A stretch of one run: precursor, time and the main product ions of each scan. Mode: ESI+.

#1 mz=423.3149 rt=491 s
169.023 6
177.009 7
187.011 5
190.010 4
217.200 5
225.088 8
269.108 7
284.826 4
297.115 7
297.271 6
341.197 4
343.199 9
359.208 5
377.217 9
379.225 5
384.258 6
395.227 6
395.252 8
396.241 5
397.233 8
403.246 7
405.334 7
421.321 13
423.309 100

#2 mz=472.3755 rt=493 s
107.077 12
117.960 11
164.145 11
185.128 9
190.985 5
191.103 8
196.135 17
197.138 6
224.154 2
236.123 3
243.017 8
258.119 6
281.243 14
341.323 8
354.124 8
389.289 8
454.792 2
456.744 6
470.368 5
472.378 100

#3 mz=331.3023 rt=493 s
77.006 16
95.012 16
207.121 10
315.301 16
331.305 100

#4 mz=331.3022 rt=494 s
131.092 12
135.083 14
218.873 21
252.848 17
273.221 12
283.908 18
288.210 8
313.291 11
329.202 19
331.301 100

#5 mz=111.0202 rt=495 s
88.024 72
92.946 61
97.011 100
109.038 11

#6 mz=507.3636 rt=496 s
207.126 23
255.117 15
275.216 24
339.261 17
342.776 21
343.170 7
364.159 14
384.793 11
425.407 16
426.803 15
440.304 11
451.983 3
457.201 8
484.702 17
505.331 29
505.362 24
505.413 13
507.370 100

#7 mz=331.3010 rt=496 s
77.006 13
131.091 13
162.904 31
242.896 10
262.865 7
290.166 7
313.290 15
313.783 2
329.062 7
331.303 100

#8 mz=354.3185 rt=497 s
80.946 21
111.114 20
135.087 19
153.055 22
158.969 31
200.928 40
211.077 7
247.166 20
253.295 22
271.244 12
279.118 8
313.300 19
316.000 21
331.300 100
340.959 12
354.318 92

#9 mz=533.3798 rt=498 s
93.070 10
209.153 10
231.122 8
236.015 9
242.108 5
275.204 7
320.880 11
362.158 6
363.285 6
402.720 3
415.312 6
462.706 6
486.719 6
500.227 6
512.981 8
516.234 5
530.783 7
531.269 6
531.358 17
533.388 100

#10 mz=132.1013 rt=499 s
105.032 70
112.017 89
113.964 32
115.962 100
116.967 25
126.958 16

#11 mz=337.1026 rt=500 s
117.094 100
225.142 36
276.036 46
335.169 40

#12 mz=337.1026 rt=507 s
121.101 19
123.117 19
151.096 19
318.908 17
321.324 16
337.103 100

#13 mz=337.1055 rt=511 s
162.044 20
185.876 21
294.851 12
321.065 4
322.319 9
337.105 100

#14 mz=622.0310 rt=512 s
115.099 20
117.091 3
118.092 22
175.128 6
182.903 15
247.972 26
285.808 11
311.302 24
314.182 18
323.211 4
343.230 17
344.772 12
349.249 14
424.757 9
437.474 15
452.262 11
479.264 22
523.383 17
540.005 13
551.352 10
560.082 10
587.139 6
602.123 13
619.910 14
620.509 15
622.037 100

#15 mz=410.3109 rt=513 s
90.973 45
95.051 17
113.055 32
145.122 53
185.114 31
235.187 48
275.228 28
291.241 23
313.246 46
352.771 46
365.811 31
366.777 48
369.260 32
383.275 100
387.261 33
392.810 30
401.293 31

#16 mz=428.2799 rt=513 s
162.021 37
175.106 62
187.017 51
199.024 36
202.103 43
209.969 25
210.111 61
218.066 42
229.154 58
237.054 38
274.162 8
275.078 38
277.082 62
277.227 76
281.217 36
291.100 40
292.105 39
293.106 49
310.191 84
326.696 36
331.113 45
334.194 39
353.156 43
356.232 64
361.165 50
362.712 48
363.130 61
365.165 35
382.853 31
397.358 24
409.421 55
421.214 100

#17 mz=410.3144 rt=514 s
90.979 32
95.044 30
159.117 34
163.132 58
184.885 32
191.176 52
217.183 61
221.161 84
271.069 47
281.890 48
311.223 92
315.217 37
329.227 48
330.227 43
344.781 71
361.310 58
362.303 38
369.263 29
383.277 80
387.273 100
393.402 47
399.287 58

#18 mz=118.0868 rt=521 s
118.085 100
118.113 12

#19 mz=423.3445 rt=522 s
80.949 12
107.964 28
187.034 12
240.101 12
242.844 12
271.088 16
284.816 22
285.824 20
289.174 15
302.818 4
338.171 4
360.853 11
397.225 12
398.934 10
404.443 8
421.292 27
421.802 10
423.341 100

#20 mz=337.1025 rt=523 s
97.065 18
139.075 21
190.929 10
292.180 14
311.149 24
337.104 100

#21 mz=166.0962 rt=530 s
111.094 18
124.087 38
125.078 18
166.100 100

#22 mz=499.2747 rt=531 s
123.113 3
162.909 10
174.994 8
190.908 9
254.047 7
284.813 16
369.240 6
429.798 4
441.302 7
448.707 8
481.305 5
497.396 6
499.273 100

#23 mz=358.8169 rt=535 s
190.903 72
207.157 34
208.905 64
296.297 16
357.238 100

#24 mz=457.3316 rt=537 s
190.902 24
208.909 15
290.986 16
387.270 16
437.767 15
455.149 12
455.308 17
457.332 100

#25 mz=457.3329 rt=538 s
185.119 13
228.175 4
287.957 6
291.823 6
303.233 7
311.224 15
319.253 7
329.225 7
330.722 2
371.165 7
384.282 4
386.877 8
401.274 5
415.240 4
421.274 9
440.941 1
441.317 8
454.319 8
454.827 11
455.319 9
457.329 100

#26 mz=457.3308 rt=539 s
183.098 8
258.174 13
275.227 6
311.217 8
329.235 10
417.362 12
451.535 5
457.330 100

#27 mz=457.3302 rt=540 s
190.898 4
215.145 3
228.137 4
301.282 2
302.853 1
329.237 6
355.246 4
383.289 5
387.261 2
401.288 3
402.293 4
412.178 6
455.304 5
457.330 100

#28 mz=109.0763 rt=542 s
109.075 100
109.118 12
109.557 9

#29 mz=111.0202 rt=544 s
110.073 100
110.095 17
111.063 18
111.091 35

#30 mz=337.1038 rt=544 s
152.147 17
337.106 100

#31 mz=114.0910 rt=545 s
96.078 15
114.090 100

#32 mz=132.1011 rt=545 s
86.100 98
90.056 28
100.011 24
132.104 100

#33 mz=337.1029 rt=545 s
149.165 12
235.833 4
266.982 12
280.237 11
319.287 15
319.936 7
337.104 100

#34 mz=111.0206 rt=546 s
96.046 100

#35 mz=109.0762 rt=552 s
108.055 16
109.077 100

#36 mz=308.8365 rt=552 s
80.946 90
247.881 50
290.825 100
307.236 24

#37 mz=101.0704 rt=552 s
100.069 11
101.072 100

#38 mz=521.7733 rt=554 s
80.957 5
142.940 23
183.054 15
184.892 24
190.876 18
190.903 100
191.210 4
191.911 4
192.981 22
208.911 42
209.912 24
223.132 29
355.925 22
358.818 17
360.993 21
379.149 15
397.032 11
401.330 18
443.372 16
457.745 14
458.753 21
475.839 15
499.009 14
501.993 15
516.508 28
520.259 29

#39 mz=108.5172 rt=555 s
108.085 100
108.441 36

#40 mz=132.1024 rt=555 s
86.100 17
99.516 24
100.020 23
108.520 32
117.457 8
132.100 100

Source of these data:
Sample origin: Homo sapiens
Instrument: maXis
Study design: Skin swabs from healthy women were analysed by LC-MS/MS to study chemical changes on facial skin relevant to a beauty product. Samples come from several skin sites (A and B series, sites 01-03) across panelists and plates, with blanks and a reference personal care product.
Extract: ethanol-water 1:1
Clinical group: healthy
Material: facial skin swab
Method: C18 reverse phase, ESI positive, maXis
Title: Shiseido skin samples
